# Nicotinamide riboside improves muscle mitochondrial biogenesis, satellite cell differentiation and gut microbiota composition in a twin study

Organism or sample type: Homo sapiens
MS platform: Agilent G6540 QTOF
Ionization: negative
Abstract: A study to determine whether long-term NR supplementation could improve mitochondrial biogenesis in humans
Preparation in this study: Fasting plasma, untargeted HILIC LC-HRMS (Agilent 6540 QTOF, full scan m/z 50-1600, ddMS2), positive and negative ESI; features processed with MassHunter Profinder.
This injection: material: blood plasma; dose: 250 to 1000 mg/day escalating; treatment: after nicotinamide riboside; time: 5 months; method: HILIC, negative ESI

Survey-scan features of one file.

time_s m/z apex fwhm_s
626 330.987 1.1e3 6
626 486.999 1.1e3 9
627 463.000 1.3e3 8
627 647.000 1.1e3 35
627 771.007 1.1e3 6
628 290.990 1.1e3 13
629 392.987 1.5e3 7
629 444.986 1.4e3 19
629 307.001 1.3e3 7
629 540.988 1.1e3 13
629 599.000 1.2e3 4
631 537.000 1.5e3 9
631 559.000 1.4e3 5
631 735.002 1.1e3 42
631 641.000 1.2e3 6
631 525.000 1.1e3 12
632 410.988 1.3e3 8
632 490.988 1.2e3 5
632 362.990 1.2e3 18
632 280.986 1.2e3 21
634 666.999 1.3e3 13
634 513.000 1.1e3 15
634 594.991 1.2e3 11
634 769.004 1.1e3 20
635 226.979 1.3e3 3
635 372.991 1.2e3 17
635 466.999 1.2e3 7
635 592.991 1.1e3 13
636 180.989 1.3e3 11
636 494.985 1.2e3 10
636 544.986 1.2e3 9
636 172.088 1.2e3 38
637 384.987 1.3e3 11
637 528.989 1.2e3 6
637 474.990 1.2e3 8
637 514.991 1.1e3 6
637 733.002 1.1e3 11
637 444.980 1.2e3 6
637 558.991 1.1e3 7
639 823.009 1.2e3 7
639 761.003 1.1e3 14
639 450.985 1.5e3 7
640 274.990 1.1e3 12
641 894.946 1.3e3 7
641 226.987 1.3e3 6
641 152.959 1.1e3 25
642 490.989 1.2e3 7
642 316.989 1.1e3 16
645 530.988 1.1e3 4
645 598.991 1.1e3 8
647 647.000 1.3e3 5
647 520.989 1.2e3 6
648 859.008 1.2e3 6
649 442.989 1.2e3 29
650 499.001 1.3e3 6
650 280.985 1.1e3 4
650 354.991 1.4e3 19
650 236.982 1.3e3 5
650 727.005 1.2e3 15
650 683.000 1.2e3 57
651 685.003 1.3e3 4
652 537.001 1.5e3 6
653 757.005 1.4e3 9
653 707.003 1.1e3 11
653 839.003 1.1e3 12
653 266.990 1.3e3 12
654 629.002 1.3e3 6
654 947.002 1.2e3 9
654 873.005 1.1e3 19
655 766.991 1.3e3 6
658 755.004 1.5e3 7
658 995.003 1.2e3 8
658 933.011 1.2e3 4
658 620.989 1.5e3 4
658 931.001 1.4e3 15
659 971.003 1.2e3 16
659 929.002 1.2e3 15
662 855.011 1.3e3 10
662 981.005 1.3e3 21
664 252.987 1.4e3 24
665 917.001 1.4e3 30
665 1089.000 1.1e3 4
665 1017.006 1.3e3 96
666 312.987 1.5e3 5
667 894.999 1.5e3 44
667 893.000 1.4e3 15
667 1093.008 1.3e3 67
667 1025.004 1.4e3 76
668 1235.012 1.1e3 11
669 284.991 1.5e3 7
669 911.001 1.5e3 45
669 985.005 1.3e3 21
669 234.987 1.1e3 15
669 1019.003 1.3e3 36
669 270.988 1.3e3 5
669 954.999 1.2e3 28
669 1001.006 1.2e3 21
670 889.003 1.5e3 19
670 949.001 1.5e3 42
670 1007.002 1.1e3 28
